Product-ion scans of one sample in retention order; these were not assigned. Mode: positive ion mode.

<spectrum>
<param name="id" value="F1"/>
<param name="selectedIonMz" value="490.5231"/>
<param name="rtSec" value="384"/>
<moz>317.0574 318.0952 345.0161 345.8849 363.0042 363.9795 377.0939 378.1267 412.8767 455.1158 456.0219 471.0475 472.1676 473.1787</moz>
<ab>63 10 100 7 14 6 6 8 6 5 5 5 65 11</ab>
</spectrum>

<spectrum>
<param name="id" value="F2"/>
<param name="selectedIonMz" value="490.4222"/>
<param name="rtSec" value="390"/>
<moz>258.9280 317.0947 317.3181 317.9845 344.9916 363.0495 376.9686 399.9752 412.8355 470.1704 470.9285 471.7507 472.1027 472.9283</moz>
<ab>12 63 10 10 100 48 24 16 20 14 13 16 75 17</ab>
</spectrum>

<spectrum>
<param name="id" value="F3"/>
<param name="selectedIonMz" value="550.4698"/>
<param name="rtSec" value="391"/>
<moz>184.8960 186.8861 271.0151 271.9955 272.9938 300.9876 301.9291 302.9525 303.9973 349.7556 492.0926</moz>
<ab>7 3 33 23 6 8 2 100 15 3 5</ab>
</spectrum>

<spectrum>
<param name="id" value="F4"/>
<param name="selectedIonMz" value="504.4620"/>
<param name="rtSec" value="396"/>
<moz>233.0538 270.9906 291.9282 331.0328 358.7844 359.0600 360.0674 360.9854 377.0593 462.0842 470.9131 483.5322 486.1762 487.0945</moz>
<ab>17 16 18 76 53 100 19 24 55 18 21 16 39 44</ab>
</spectrum>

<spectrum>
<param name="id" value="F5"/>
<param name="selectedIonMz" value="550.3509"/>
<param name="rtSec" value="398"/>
<moz>213.8660 240.9283 287.0293 289.0842 302.8841 370.3661 491.4958 502.0219 505.8973 529.9204 530.2744 531.0805 532.0677 533.0143</moz>
<ab>39 54 44 37 36 100 44 87 46 41 55 81 60 96</ab>
</spectrum>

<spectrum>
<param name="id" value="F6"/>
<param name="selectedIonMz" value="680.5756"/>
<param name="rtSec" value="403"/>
<moz>348.9722 366.9818 368.9767 539.1860 555.2178 556.1527 581.2736 582.2253 609.1738 642.1205 652.3056 653.2782 660.1554 662.2301</moz>
<ab>12 18 27 8 14 5 12 13 8 8 100 24 5 10</ab>
</spectrum>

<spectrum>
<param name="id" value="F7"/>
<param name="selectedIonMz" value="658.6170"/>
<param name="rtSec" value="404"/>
<moz>286.9796 331.9611 402.9112 435.9433 440.0991 487.9783 516.2051 559.5546 623.2549 630.3539 638.1488 639.2350 640.2618 641.2239</moz>
<ab>20 29 23 24 23 19 29 25 29 27 53 97 100 81</ab>
</spectrum>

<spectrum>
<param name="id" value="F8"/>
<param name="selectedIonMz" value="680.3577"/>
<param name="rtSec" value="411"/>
<moz>283.7721 347.9843 348.9598 351.1028 365.9546 366.9218 367.9324 368.9651 642.1842 643.2528 652.2817 659.8967 660.2838 661.1077</moz>
<ab>7 57 34 7 53 100 12 48 38 20 31 16 20 9</ab>
</spectrum>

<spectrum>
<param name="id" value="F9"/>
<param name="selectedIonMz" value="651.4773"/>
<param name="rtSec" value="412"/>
<moz>300.9295 420.9016 510.1662 511.1222 520.0672 534.1628 552.2744 605.2300 606.2517 613.1657 623.2923 624.1988 633.2841 634.2140</moz>
<ab>10 10 29 16 19 16 27 52 14 10 100 23 40 15</ab>
</spectrum>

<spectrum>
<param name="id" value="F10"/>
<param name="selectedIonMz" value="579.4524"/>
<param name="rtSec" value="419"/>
<moz>221.9631 232.9001 326.9708 344.9503 370.0321 419.0530 427.0674 430.9931 451.0061 468.1405 551.2169 552.2234 561.0148 561.2376</moz>
<ab>28 50 43 78 26 28 61 100 29 57 27 32 43 46</ab>
</spectrum>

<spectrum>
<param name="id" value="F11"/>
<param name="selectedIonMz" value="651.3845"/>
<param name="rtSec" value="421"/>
<moz>590.3088 605.2786 607.2581 612.9785 613.2056 623.3004 624.2473 631.1566 632.1411 632.3535 633.2191 634.3177 635.2443 649.1732</moz>
<ab>15 52 22 16 25 100 18 54 18 14 35 34 21 18</ab>
</spectrum>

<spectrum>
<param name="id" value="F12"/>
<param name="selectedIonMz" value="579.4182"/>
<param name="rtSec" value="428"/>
<moz>273.0223 281.9715 284.9570 414.8972 431.0261 452.0509 467.1164 468.2257 508.0530 543.0765 545.1469 551.9613 561.1641 562.2224</moz>
<ab>10 10 11 12 16 16 11 15 10 12 13 13 100 25</ab>
</spectrum>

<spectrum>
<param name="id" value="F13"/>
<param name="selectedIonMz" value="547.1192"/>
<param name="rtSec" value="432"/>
<moz>284.9529 312.9698 330.0220 337.9677 360.0531 387.2408 420.9281 445.8967 499.1175 505.9905 513.9277 528.0574 528.3101 529.0816</moz>
<ab>100 9 8 12 14 8 12 7 14 8 10 22 17 33</ab>
</spectrum>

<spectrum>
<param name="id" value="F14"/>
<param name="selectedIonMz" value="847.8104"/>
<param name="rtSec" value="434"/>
<moz>510.0997 557.1460 558.2387 575.1595 576.1465 593.1695 594.1444 613.2242 614.2197 700.3456 801.2704 802.4534 829.3669 830.3705</moz>
<ab>7 4 2 89 28 100 27 10 3 3 2 3 40 18</ab>
</spectrum>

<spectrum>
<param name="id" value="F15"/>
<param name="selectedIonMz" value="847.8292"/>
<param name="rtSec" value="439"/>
<moz>510.0484 557.1203 575.1678 576.1633 593.1649 594.1315 595.1986 613.2795 784.3334 801.3486 812.3560 828.3647 829.4106 830.3790</moz>
<ab>4 5 100 37 98 27 4 7 4 6 6 8 41 18</ab>
</spectrum>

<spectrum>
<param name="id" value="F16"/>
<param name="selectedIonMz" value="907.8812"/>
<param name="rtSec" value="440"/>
<moz>372.9308 589.1525 607.1782 608.1251 618.2875 623.0484 625.1824 626.1636 655.2780 872.4995 887.4882 888.3527 889.4258 890.4139</moz>
<ab>25 14 91 37 14 15 69 23 14 16 14 14 100 61</ab>
</spectrum>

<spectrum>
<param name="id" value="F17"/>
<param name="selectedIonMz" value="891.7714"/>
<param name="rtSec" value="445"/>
<moz>372.9429 573.1478 574.1132 589.1625 590.0787 591.1448 592.1220 609.1549 610.1331 708.2907 855.3751 871.3514 873.4128 874.4333</moz>
<ab>8 23 9 8 7 100 30 50 12 8 8 8 41 17</ab>
</spectrum>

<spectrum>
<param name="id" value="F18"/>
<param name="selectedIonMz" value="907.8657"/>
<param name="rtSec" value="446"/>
<moz>372.9632 589.1332 590.1634 607.1520 608.1797 625.1825 626.1464 638.3092 655.3034 656.3167 871.4139 872.3566 889.4318 890.3710</moz>
<ab>5 14 6 100 27 85 22 5 17 5 7 7 97 38</ab>
</spectrum>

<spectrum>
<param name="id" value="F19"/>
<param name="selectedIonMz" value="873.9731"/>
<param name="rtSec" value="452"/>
<moz>357.0206 555.1534 556.1550 573.1661 574.1199 591.1752 592.1606 604.2976 621.2546 622.2527 639.2431 640.2254 855.4204 856.4175</moz>
<ab>13 14 8 100 24 44 12 8 23 12 19 6 66 36</ab>
</spectrum>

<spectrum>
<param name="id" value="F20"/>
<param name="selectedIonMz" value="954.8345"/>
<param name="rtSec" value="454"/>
<moz>316.0305 411.9968 500.0235 525.2056 526.2252 543.2462 544.2126 658.1760 659.1813 873.4748 879.7438 907.2812 934.4651 936.5419</moz>
<ab>3 6 3 100 24 14 4 15 14 2 2 3 4 2</ab>
</spectrum>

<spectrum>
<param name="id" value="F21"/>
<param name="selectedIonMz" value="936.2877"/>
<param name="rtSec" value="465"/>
<moz>464.0110 490.0707 516.0387 566.1460 578.0579 584.0074 610.1488 640.1776 642.1129 873.5181 903.8052 916.4603 918.4913 919.5411</moz>
<ab>3 3 3 3 9 3 22 11 100 4 3 3 3 3</ab>
</spectrum>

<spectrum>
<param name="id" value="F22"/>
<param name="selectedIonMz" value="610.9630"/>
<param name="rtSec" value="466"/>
<moz>316.9152 348.0360 404.8672 496.7404 501.0877 532.3329 534.0457 573.1576 574.1906 577.9187 591.0804 591.2369 592.0483 592.3176</moz>
<ab>100 9 9 8 7 13 8 21 12 7 52 9 14 11</ab>
</spectrum>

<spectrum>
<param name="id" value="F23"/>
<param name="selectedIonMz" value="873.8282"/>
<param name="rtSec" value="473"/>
<moz>436.9572 573.1349 574.1378 575.1232 591.1912 593.2288 621.2651 639.2800 838.3423 844.3937 854.3958 855.3937 856.4257 871.2441</moz>
<ab>17 100 33 18 48 43 21 30 13 16 17 86 51 16</ab>
</spectrum>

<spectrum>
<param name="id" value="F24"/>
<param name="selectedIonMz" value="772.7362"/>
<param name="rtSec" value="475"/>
<moz>433.9643 464.0541 627.2770 645.2170 657.2673 726.3215 735.3451 738.3360 742.3214 743.2565 744.3660 753.3463 754.3141 755.3058</moz>
<ab>22 20 16 25 13 12 12 11 54 14 37 26 100 33</ab>
</spectrum>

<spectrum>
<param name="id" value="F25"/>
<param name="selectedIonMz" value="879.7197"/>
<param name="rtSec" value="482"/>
<moz>436.9944 463.0337 577.1019 579.1919 594.1696 595.1295 597.1199 733.3125 766.2816 859.4345 860.4390 861.0537 861.4340 862.3704</moz>
<ab>12 11 19 26 11 28 30 10 9 27 16 14 100 45</ab>
</spectrum>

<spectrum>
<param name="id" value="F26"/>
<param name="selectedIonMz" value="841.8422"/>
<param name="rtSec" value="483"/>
<moz>523.1180 524.1537 541.1589 542.1837 559.1742 560.1545 623.1946 624.2545 641.2817 806.3869 821.4514 822.4991 823.4155 824.3983</moz>
<ab>9 7 88 19 100 19 4 5 11 5 4 7 64 25</ab>
</spectrum>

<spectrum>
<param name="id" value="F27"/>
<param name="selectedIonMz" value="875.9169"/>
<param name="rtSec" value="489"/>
<moz>510.1013 557.0869 558.0911 575.1437 576.1506 593.1724 594.1403 623.3072 641.2695 642.1966 829.3451 857.4323 858.1552 858.4167</moz>
<ab>6 6 3 99 26 100 24 6 6 4 4 44 2 21</ab>
</spectrum>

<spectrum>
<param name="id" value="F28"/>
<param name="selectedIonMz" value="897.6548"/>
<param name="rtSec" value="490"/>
<moz>532.1266 615.1614 617.3144 645.3310 688.4124 704.3892 732.3304 733.3066 750.3941 751.3190 853.4203 878.4236 879.4288 880.4061</moz>
<ab>25 12 14 11 9 12 22 20 100 35 20 13 26 28</ab>
</spectrum>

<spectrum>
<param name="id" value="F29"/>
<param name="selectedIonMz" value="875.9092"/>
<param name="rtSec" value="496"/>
<moz>510.1171 512.1339 557.1943 558.1923 575.1875 576.1741 593.1699 594.1597 623.2422 641.3087 829.4047 830.4252 857.4335 858.4407</moz>
<ab>7 3 7 3 100 31 95 25 3 9 3 3 51 18</ab>
</spectrum>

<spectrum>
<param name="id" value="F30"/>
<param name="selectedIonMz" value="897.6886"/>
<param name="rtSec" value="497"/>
<moz>384.9728 532.0961 615.1844 617.3010 704.3752 706.3326 732.3582 733.3204 750.3694 751.3503 853.4424 879.4457 880.4199 881.4141</moz>
<ab>13 34 13 24 17 16 21 21 100 50 17 31 33 12</ab>
</spectrum>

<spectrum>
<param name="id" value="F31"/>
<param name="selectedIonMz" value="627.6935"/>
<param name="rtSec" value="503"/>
<moz>209.0487 271.9801 289.9771 338.0814 498.2114 515.1189 516.1640 522.1736 582.2493 583.2383 600.2516 609.2661 610.2524 611.2393</moz>
<ab>9 15 39 19 15 81 11 13 27 11 7 18 100 20</ab>
</spectrum>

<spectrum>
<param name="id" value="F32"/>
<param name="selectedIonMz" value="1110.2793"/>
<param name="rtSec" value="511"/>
<moz>397.0265 460.1699 552.1426 651.3669 669.4094 768.4828 796.5303 797.5200 964.6010 982.6758 1065.7786 1066.7463 1091.7723 1092.7515</moz>
<ab>21 20 26 50 22 22 73 31 28 21 68 44 100 52</ab>
</spectrum>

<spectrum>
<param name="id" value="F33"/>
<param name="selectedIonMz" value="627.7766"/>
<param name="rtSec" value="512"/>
<moz>271.9564 272.9830 289.9451 310.1877 338.1056 356.1119 515.1532 522.1740 526.0457 582.2065 583.2677 609.3074 610.2159 611.2158</moz>
<ab>8 7 12 8 23 7 47 13 7 27 15 13 100 33</ab>
</spectrum>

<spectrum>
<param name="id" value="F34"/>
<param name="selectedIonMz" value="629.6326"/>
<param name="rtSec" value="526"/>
<moz>273.9783 274.9643 275.9268 291.9782 338.0527 356.0279 425.0712 496.2150 524.1696 542.0541 601.2643 611.2524 612.1955 613.1923</moz>
<ab>25 33 9 38 20 12 26 10 23 11 14 100 85 23</ab>
</spectrum>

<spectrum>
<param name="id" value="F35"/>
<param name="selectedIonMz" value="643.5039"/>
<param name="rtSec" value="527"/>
<moz>287.9487 288.9779 305.9597 338.1088 482.1798 494.1435 529.1892 530.1792 598.2549 599.2593 600.2643 615.2888 625.2358 626.2206</moz>
<ab>16 3 11 6 7 7 33 10 4 30 7 4 100 28</ab>
</spectrum>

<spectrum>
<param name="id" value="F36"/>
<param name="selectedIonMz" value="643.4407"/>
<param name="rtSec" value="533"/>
<moz>287.9454 305.9765 338.0557 356.0690 425.0838 482.1236 494.2092 529.1750 530.1838 531.1740 599.2477 600.2835 625.2326 626.2206</moz>
<ab>19 11 4 4 5 6 8 94 29 9 31 9 100 42</ab>
</spectrum>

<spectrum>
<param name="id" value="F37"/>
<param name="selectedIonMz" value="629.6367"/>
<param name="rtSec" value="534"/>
<moz>273.9533 274.9581 291.9900 338.0543 425.1113 483.1185 484.1070 496.1239 524.1445 542.1189 610.2534 611.2772 612.2614 613.2325</moz>
<ab>18 35 41 20 22 16 22 17 20 17 21 91 100 15</ab>
</spectrum>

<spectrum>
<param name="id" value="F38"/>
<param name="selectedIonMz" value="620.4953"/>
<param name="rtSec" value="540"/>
<moz>196.0390 279.9998 375.0518 389.0455 390.0807 393.0425 394.0631 601.6858 602.2443 603.2343</moz>
<ab>19 15 4 40 8 100 18 2 35 11</ab>
</spectrum>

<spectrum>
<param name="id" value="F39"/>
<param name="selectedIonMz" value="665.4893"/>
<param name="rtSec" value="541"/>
<moz>327.8657 334.9645 360.0400 393.0282 451.0180 452.0677 516.1366 534.1656 535.1633 560.1548 607.3860 620.2429 621.1934 647.2565</moz>
<ab>9 9 15 13 56 9 24 100 29 10 10 28 21 10</ab>
</spectrum>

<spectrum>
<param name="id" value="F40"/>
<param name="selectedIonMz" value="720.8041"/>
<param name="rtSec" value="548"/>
<moz>313.0091 314.0351 388.0594 390.0461 391.0952 440.0571 442.0628 443.0117 460.0760 684.3519 690.3458 691.3422 702.3282 703.3050</moz>
<ab>9 2 2 11 2 4 10 3 2 3 8 3 100 29</ab>
</spectrum>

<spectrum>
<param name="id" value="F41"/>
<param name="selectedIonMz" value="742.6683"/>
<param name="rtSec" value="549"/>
<moz>420.0038 450.0487 608.1852 615.2139 616.2270 696.3072 712.3301 713.3646 714.3344 715.3458 723.3688 724.3105 725.2791 726.2836</moz>
<ab>28 28 13 31 11 12 57 21 49 19 13 100 44 13</ab>
</spectrum>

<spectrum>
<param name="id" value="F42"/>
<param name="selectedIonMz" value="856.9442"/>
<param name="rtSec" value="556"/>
<moz>493.1746 564.2189 565.2271 622.1912 672.3246 673.2542 729.2935 743.3862 826.3945 828.4421 829.4225 838.4057 839.4099 853.5789</moz>
<ab>36 88 25 28 100 36 18 48 32 35 14 44 25 16</ab>
</spectrum>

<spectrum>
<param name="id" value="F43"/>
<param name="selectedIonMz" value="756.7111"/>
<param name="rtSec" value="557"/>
<moz>434.0583 435.0490 464.0645 465.0496 601.2885 629.2426 630.2121 710.3646 726.3502 727.3682 728.3621 729.3896 738.3599 739.3112</moz>
<ab>32 9 31 9 12 27 9 12 62 20 39 16 100 43</ab>
</spectrum>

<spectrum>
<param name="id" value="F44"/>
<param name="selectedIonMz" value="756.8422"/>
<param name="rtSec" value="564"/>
<moz>434.0571 464.0524 465.0605 601.2227 622.1877 629.2327 698.3671 710.3629 726.3752 727.3646 728.3483 729.4402 738.3123 739.3391</moz>
<ab>22 25 9 11 8 24 9 11 55 23 47 11 100 31</ab>
</spectrum>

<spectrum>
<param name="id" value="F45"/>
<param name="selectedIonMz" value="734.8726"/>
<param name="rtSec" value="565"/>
<moz>299.0902 327.0168 328.0292 390.0385 442.0214 443.0437 698.3087 704.3387 716.3482 717.3204</moz>
<ab>2 12 2 7 8 3 2 5 100 35</ab>
</spectrum>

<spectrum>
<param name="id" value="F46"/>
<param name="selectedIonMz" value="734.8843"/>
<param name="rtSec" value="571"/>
<moz>327.0232 328.0070 390.0397 391.0108 442.0752 443.0558 688.3001 704.2785 715.4691 716.3713 717.3293</moz>
<ab>12 2 8 3 13 6 2 3 7 100 38</ab>
</spectrum>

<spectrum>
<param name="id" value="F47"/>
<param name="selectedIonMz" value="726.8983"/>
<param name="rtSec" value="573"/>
<moz>338.9607 378.0110 390.0502 434.0034 435.0207 452.0599 469.1003 571.2094 592.1938 594.2410 599.1912 600.1980 698.3624 699.3357</moz>
<ab>15 24 41 75 16 12 17 22 18 12 66 16 100 35</ab>
</spectrum>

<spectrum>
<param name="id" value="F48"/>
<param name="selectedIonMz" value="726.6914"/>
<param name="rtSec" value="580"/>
<moz>338.9786 377.9636 390.0489 406.0470 434.0091 452.0465 469.1093 571.1792 592.1713 599.2278 600.1752 698.3338 699.3319 724.2759</moz>
<ab>18 13 20 27 33 43 15 16 19 97 23 100 29 20</ab>
</spectrum>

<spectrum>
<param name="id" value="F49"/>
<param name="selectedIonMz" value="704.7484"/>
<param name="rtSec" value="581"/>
<moz>344.9906 415.9904 429.9934 430.9802 444.0754 445.0311 529.1398 557.2031 558.2576 577.1509 591.2277 676.3376 677.3240 687.3093</moz>
<ab>13 13 34 11 41 17 14 100 44 34 20 46 13 17</ab>
</spectrum>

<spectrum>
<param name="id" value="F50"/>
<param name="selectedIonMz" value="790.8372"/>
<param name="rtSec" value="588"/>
<moz>414.0046 442.0355 541.1664 559.1891 704.3487 705.2716 722.3118 723.2953 744.4214 745.4577 762.4066 763.4285 772.3946 773.3481</moz>
<ab>12 8 10 13 30 12 28 8 11 9 29 12 100 40</ab>
</spectrum>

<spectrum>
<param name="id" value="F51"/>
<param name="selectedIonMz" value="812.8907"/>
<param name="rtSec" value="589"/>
<moz>408.0549 538.1239 553.1289 581.1466 594.1521 595.1738 596.1719 685.2695 686.3071 744.3078 745.3394 784.4255 794.4119 795.4151</moz>
<ab>8 5 7 7 100 35 5 15 5 25 9 12 30 12</ab>
</spectrum>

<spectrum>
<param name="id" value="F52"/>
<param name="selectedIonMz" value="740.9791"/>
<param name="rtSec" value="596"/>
<moz>338.9514 392.0355 404.0676 448.0266 449.0613 483.0857 585.2133 586.2303 606.1945 608.2849 613.2660 614.2599 712.4028 713.4271</moz>
<ab>17 20 44 75 13 16 26 12 28 15 58 13 100 29</ab>
</spectrum>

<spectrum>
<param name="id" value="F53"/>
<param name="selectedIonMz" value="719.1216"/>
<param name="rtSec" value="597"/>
<moz>301.0743 345.0296 371.1003 416.0726 444.0331 445.0266 543.2510 563.2933 571.2368 572.2698 591.2096 690.3180 691.4174 692.3344</moz>
<ab>7 14 11 16 100 24 7 7 81 23 31 27 9 7</ab>
</spectrum>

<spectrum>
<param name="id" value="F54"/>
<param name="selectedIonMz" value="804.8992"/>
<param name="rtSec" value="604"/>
<moz>390.0697 397.0406 428.0191 442.0738 472.1024 555.2197 718.3043 736.3475 758.4186 768.4550 774.4157 776.4859 786.4148 787.3714</moz>
<ab>8 10 4 13 3 4 13 3 4 4 6 3 100 41</ab>
</spectrum>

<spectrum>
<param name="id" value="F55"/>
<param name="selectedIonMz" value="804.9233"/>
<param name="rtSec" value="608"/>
<moz>329.0474 390.0595 397.0317 398.0744 427.9676 442.0465 443.0641 555.1862 718.3225 719.2505 758.4463 774.4375 786.4482 787.3696</moz>
<ab>3 8 13 3 3 13 4 3 6 3 3 6 100 34</ab>
</spectrum>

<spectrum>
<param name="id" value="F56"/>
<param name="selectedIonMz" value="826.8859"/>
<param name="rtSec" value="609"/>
<moz>311.0255 422.0340 551.1331 565.2018 608.1981 609.1625 610.2120 699.3161 758.3513 759.3369 796.3624 798.4442 808.4152 809.3995</moz>
<ab>16 5 13 8 100 34 7 6 31 12 6 6 15 9</ab>
</spectrum>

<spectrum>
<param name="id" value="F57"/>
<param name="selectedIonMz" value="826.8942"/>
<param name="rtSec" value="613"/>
<moz>311.0113 551.1337 552.1614 565.1570 577.2062 608.1954 609.1836 610.1902 758.3485 759.3061 796.4754 798.4625 808.4405 809.4050</moz>
<ab>12 20 5 8 6 100 38 7 28 14 5 8 14 8</ab>
</spectrum>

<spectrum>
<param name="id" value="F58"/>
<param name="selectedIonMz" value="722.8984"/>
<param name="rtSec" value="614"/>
<moz>247.1542 291.0808 292.0329 309.0167 317.1804 335.0531 352.9851 441.1032 579.1145 617.3250 661.4218 704.9319 705.3823 706.3581</moz>
<ab>3 15 3 3 4 12 3 3 4 5 5 5 100 20</ab>
</spectrum>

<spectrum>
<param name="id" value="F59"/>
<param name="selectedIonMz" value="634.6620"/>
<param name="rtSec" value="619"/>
<moz>291.1209 292.1440 299.0318 309.0258 335.0413 335.9644 447.0619 491.1214 529.2416 573.2183 617.3367 618.2711</moz>
<ab>13 2 2 3 13 2 3 8 6 3 100 19</ab>
</spectrum>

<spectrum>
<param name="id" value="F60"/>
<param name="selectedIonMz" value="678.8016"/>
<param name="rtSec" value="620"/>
<moz>234.8593 291.0938 292.0770 335.0558 335.8954 343.0712 485.1911 529.2231 535.1669 573.1901 617.3702 660.8234 661.3575 662.2810</moz>
<ab>3 17 5 8 3 4 3 4 9 3 7 11 100 18</ab>
</spectrum>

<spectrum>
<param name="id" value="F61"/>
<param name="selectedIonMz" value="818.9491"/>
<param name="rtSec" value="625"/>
<moz>383.0338 390.0614 411.0457 412.0307 442.0126 443.0156 732.4283 772.4008 782.4963 783.4832 788.4090 789.4681 800.4628 801.3894</moz>
<ab>4 6 13 4 12 3 3 2 2 2 6 2 100 44</ab>
</spectrum>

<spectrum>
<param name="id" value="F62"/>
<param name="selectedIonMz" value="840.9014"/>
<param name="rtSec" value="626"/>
<moz>310.9971 565.1682 566.1887 579.1986 622.2202 623.2195 624.2188 713.3560 772.3436 773.3358 810.4553 812.4277 822.4329 823.3924</moz>
<ab>10 12 4 6 100 38 6 4 25 12 6 5 14 6</ab>
</spectrum>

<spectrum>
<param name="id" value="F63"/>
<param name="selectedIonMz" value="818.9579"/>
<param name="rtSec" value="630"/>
<moz>383.0990 390.0845 411.0339 442.0513 443.0352 460.0331 732.3193 788.4152 789.4539 800.4368 801.4062</moz>
<ab>3 7 12 18 2 2 5 6 4 100 46</ab>
</spectrum>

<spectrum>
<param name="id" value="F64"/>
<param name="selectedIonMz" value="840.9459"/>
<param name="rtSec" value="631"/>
<moz>310.9664 565.1152 579.1757 592.2800 609.1903 622.2146 623.2231 624.2363 772.3554 773.3629 810.4606 812.4782 822.4298 823.4130</moz>
<ab>12 10 8 5 5 100 35 9 31 11 6 7 16 7</ab>
</spectrum>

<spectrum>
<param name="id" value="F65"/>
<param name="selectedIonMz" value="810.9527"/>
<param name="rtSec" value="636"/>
<moz>295.0356 406.1194 506.1531 535.1497 536.1719 549.1631 578.2095 592.2048 593.1654 594.1903 683.3072 742.3453 743.3185 782.5072</moz>
<ab>23 8 10 13 8 8 5 100 34 8 6 36 17 6</ab>
</spectrum>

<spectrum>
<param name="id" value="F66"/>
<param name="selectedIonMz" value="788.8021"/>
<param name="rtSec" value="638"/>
<moz>345.0860 416.1006 430.0665 431.0782 444.0823 445.0754 557.2290 558.1935 593.2025 675.3192 720.3331 721.3231 760.4327 761.4081</moz>
<ab>12 19 54 10 73 14 100 29 14 11 85 28 30 12</ab>
</spectrum>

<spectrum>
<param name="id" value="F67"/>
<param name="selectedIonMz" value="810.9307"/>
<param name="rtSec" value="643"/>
<moz>295.0380 406.0263 535.1340 536.1279 549.1511 550.1187 551.1221 579.1787 592.1439 593.1786 594.2267 742.3325 743.3192 782.3835</moz>
<ab>16 11 11 7 10 6 7 6 100 39 9 28 16 8</ab>
</spectrum>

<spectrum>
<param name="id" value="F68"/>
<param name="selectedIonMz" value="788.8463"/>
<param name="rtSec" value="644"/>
<moz>430.0397 430.9954 444.0543 445.0735 529.2339 557.2378 558.2104 593.2080 594.1804 692.3430 720.3301 721.3708 760.4237 761.4461</moz>
<ab>48 10 51 11 13 100 34 18 11 12 77 22 44 11</ab>
</spectrum>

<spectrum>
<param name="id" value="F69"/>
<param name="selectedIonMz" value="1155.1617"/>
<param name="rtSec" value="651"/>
<moz>576.1899 664.3323 682.3005 760.4446 831.5361 877.5522 941.4941 949.5603 959.5008 1126.7091 1127.6583 1134.7736 1135.6227 1135.8358</moz>
<ab>12 9 21 28 26 68 34 8 16 100 8 34 22 9</ab>
</spectrum>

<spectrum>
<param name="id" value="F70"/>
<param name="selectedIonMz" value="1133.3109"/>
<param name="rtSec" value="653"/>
<moz>396.0125 509.1627 557.2018 558.1780 670.3162 671.2873 672.2989 821.4665 849.4529 850.4333 920.4622 921.5333 1033.5920 1034.5984</moz>
<ab>11 11 21 8 100 33 14 5 44 17 11 6 16 9</ab>
</spectrum>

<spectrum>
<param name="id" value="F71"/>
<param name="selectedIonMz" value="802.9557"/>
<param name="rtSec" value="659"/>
<moz>345.1288 416.1135 444.0890 445.0829 571.2667 572.2662 607.1868 608.1971 675.2836 734.3604 735.3602 774.4353 775.4969 784.4246</moz>
<ab>10 11 100 25 88 27 16 7 16 69 21 22 10 7</ab>
</spectrum>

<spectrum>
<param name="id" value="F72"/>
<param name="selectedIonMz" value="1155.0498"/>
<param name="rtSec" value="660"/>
<moz>664.4319 682.3192 716.5463 760.4185 831.5408 841.4500 859.4267 877.5346 941.4792 1041.6555 1054.6462 1126.7031 1134.6244 1135.7042</moz>
<ab>13 25 12 40 20 14 14 64 34 34 12 100 17 34</ab>
</spectrum>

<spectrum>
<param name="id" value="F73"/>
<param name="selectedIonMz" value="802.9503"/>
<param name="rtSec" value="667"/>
<moz>345.0767 416.0852 444.0603 445.0479 571.2477 572.2540 607.2127 675.3058 734.3782 735.3267 774.4310 775.4485 784.4153 785.4108</moz>
<ab>14 12 100 20 82 25 14 17 77 23 21 10 13 9</ab>
</spectrum>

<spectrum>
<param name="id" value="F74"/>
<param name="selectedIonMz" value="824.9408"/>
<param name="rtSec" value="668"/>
<moz>294.9922 420.0277 549.1838 550.1740 563.1223 592.2703 593.2200 606.2109 607.1854 608.1818 697.2913 756.3746 757.3073 758.2825</moz>
<ab>16 5 9 7 6 5 5 100 33 12 5 30 12 4</ab>
</spectrum>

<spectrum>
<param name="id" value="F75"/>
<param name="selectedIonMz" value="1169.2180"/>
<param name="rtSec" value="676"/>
<moz>565.2574 682.3704 696.3204 760.4029 774.4366 845.4976 859.5103 877.5588 891.5375 955.5189 973.5374 1055.6445 1124.8041 1140.7588</moz>
<ab>12 13 12 10 20 10 7 26 47 29 13 27 10 100</ab>
</spectrum>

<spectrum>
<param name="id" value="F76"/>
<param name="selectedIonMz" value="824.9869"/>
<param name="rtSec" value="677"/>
<moz>294.9772 420.0809 520.1515 521.1475 549.2250 550.1833 563.2089 565.1866 592.2394 606.1925 607.1755 608.1538 756.3697 757.3760</moz>
<ab>12 5 5 4 6 8 7 6 11 100 31 11 32 10</ab>
</spectrum>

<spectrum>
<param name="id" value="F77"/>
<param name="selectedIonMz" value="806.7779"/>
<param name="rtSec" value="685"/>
<moz>265.9804 266.9890 283.9940 384.0042 384.9978 401.9929 545.1588 546.1411 645.2563 646.2313 647.1812 786.3799 787.3412</moz>
<ab>11 3 6 96 20 5 39 12 100 26 4 6 3</ab>
</spectrum>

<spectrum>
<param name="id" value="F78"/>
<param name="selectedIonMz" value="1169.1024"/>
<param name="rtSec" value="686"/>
<moz>696.3568 760.3771 774.4511 845.4664 891.5990 912.6946 955.5219 966.5278 1052.7063 1055.5728 1140.7494 1148.6731 1165.9395 1166.8448</moz>
<ab>17 15 13 12 51 17 29 10 10 24 100 17 30 10</ab>
</spectrum>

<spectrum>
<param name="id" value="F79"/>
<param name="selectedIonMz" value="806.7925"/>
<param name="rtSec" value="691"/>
<moz>265.9853 284.0107 383.9923 385.0213 545.1283 546.0924 591.2012 645.2462 646.3031 786.4644 787.0541 787.3917 788.6334 789.4075</moz>
<ab>16 5 100 25 30 5 10 94 38 16 7 13 5 4</ab>
</spectrum>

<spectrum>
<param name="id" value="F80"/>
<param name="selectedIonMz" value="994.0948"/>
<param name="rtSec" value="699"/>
<moz>547.2291 565.2418 619.3302 637.3696 780.4277 781.4147 795.4344 808.4559 809.4194 832.5212 866.5244 867.4791 880.5454 965.6122</moz>
<ab>20 30 37 16 77 30 21 72 31 29 100 45 37 36</ab>
</spectrum>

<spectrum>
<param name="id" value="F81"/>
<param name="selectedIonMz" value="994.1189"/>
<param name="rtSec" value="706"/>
<moz>565.2651 619.3347 734.4052 780.4200 781.4045 795.4711 808.4387 809.4371 832.4894 866.5193 867.5192 880.5449 881.4824 965.6207</moz>
<ab>18 38 22 63 35 26 76 29 26 100 49 40 19 32</ab>
</spectrum>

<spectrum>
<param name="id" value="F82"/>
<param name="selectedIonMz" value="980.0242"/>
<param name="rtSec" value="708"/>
<moz>694.3295 695.3533 713.3549 766.4146 767.3750 781.4426 782.4120 794.4028 795.3954 852.4624 853.4747 866.4658 867.4596 951.6391</moz>
<ab>24 21 20 100 37 18 15 60 25 76 36 33 16 27</ab>
</spectrum>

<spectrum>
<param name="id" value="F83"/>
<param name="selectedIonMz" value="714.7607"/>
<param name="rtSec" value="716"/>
<moz>310.0055 313.2281 622.4763 623.4218 638.4083 639.5927 640.3702 641.3839 666.2020 666.5517 694.4662 695.6480 696.4327 697.3839</moz>
<ab>5 4 5 4 4 2 77 20 5 3 9 8 100 39</ab>
</spectrum>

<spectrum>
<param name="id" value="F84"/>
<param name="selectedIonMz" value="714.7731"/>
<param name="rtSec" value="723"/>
<moz>310.0328 313.2178 433.1910 435.0883 622.3624 623.3254 638.4724 640.4019 641.3718 694.5350 695.2275 695.6254 696.4092 697.3353</moz>
<ab>6 4 6 4 5 4 3 78 19 11 4 5 100 33</ab>
</spectrum>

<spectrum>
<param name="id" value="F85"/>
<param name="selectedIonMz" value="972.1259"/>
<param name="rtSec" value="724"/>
<moz>393.0470 456.0541 546.1979 589.3069 617.2827 618.2846 635.3179 636.3094 744.4237 762.4553 763.4103 818.5133 943.6392 944.5883</moz>
<ab>15 12 19 10 100 30 47 13 21 78 30 19 96 44</ab>
</spectrum>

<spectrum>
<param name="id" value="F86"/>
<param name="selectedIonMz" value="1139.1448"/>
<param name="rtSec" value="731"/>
<moz>664.3580 682.3568 683.3948 760.4401 761.4135 825.4409 831.5342 877.5082 878.4871 925.5433 1025.6038 1110.7153 1111.6866 1112.6877</moz>
<ab>24 46 20 38 24 17 20 84 36 32 19 100 54 17</ab>
</spectrum>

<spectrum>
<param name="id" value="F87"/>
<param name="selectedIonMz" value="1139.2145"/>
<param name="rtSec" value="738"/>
<moz>565.2200 664.3058 682.3188 683.3959 760.4465 761.4744 831.5101 877.5000 878.4653 925.5548 1025.5975 1110.7053 1111.6708 1112.7036</moz>
<ab>17 18 40 19 44 19 23 69 27 34 27 100 47 21</ab>
</spectrum>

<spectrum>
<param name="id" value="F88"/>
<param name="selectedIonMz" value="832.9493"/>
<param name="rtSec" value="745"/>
<moz>265.1147 525.5217 539.1332 610.9807 647.3366 712.0846 769.2472 785.3981 787.2386 797.8976 798.5221 804.5999 813.5914 815.5279</moz>
<ab>70 53 64 49 74 95 55 68 76 76 67 75 88 100</ab>
</spectrum>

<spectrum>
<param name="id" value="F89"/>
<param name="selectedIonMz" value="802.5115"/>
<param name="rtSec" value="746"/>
<moz>282.9743 370.9244 574.2242 639.3044 722.4424 741.3515 766.1148 780.4672 780.8865 783.4401 784.3910 785.1197 793.2032 800.5262</moz>
<ab>77 81 62 79 99 69 74 92 60 80 100 72 62 62</ab>
</spectrum>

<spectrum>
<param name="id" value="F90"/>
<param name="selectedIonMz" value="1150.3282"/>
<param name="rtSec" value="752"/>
<moz>653.3128 671.3527 722.4260 883.5298 916.5491 917.5387 937.5557 938.5638 950.5334 988.6345 1036.6577 1037.6228 1121.7972 1122.7618</moz>
<ab>36 30 37 31 48 29 96 66 30 50 100 56 41 26</ab>
</spectrum>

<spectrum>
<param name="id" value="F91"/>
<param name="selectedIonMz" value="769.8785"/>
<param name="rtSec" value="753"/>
<moz>209.9905 282.9594 309.1031 411.0389 417.8039 496.2451 638.2113 685.3495 694.2407 703.0219 727.2090 750.1395 751.4786 767.4820</moz>
<ab>49 55 100 53 54 73 52 52 54 55 55 92 63 92</ab>
</spectrum>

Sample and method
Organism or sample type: Fungi
Mass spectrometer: amaZon X
Preparation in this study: Crude extracts of fungal strains in pure culture analysed by UPLC-ESI-MS/MS on an amaZon X ion trap.
Material: crude extract of pure fungal culture
Setting: root endosphere isolate
Method: UPLC-ESI-MS/MS, amaZon X
Project: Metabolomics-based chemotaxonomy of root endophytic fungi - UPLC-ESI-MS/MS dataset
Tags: Endophytes, Fungi
Accession: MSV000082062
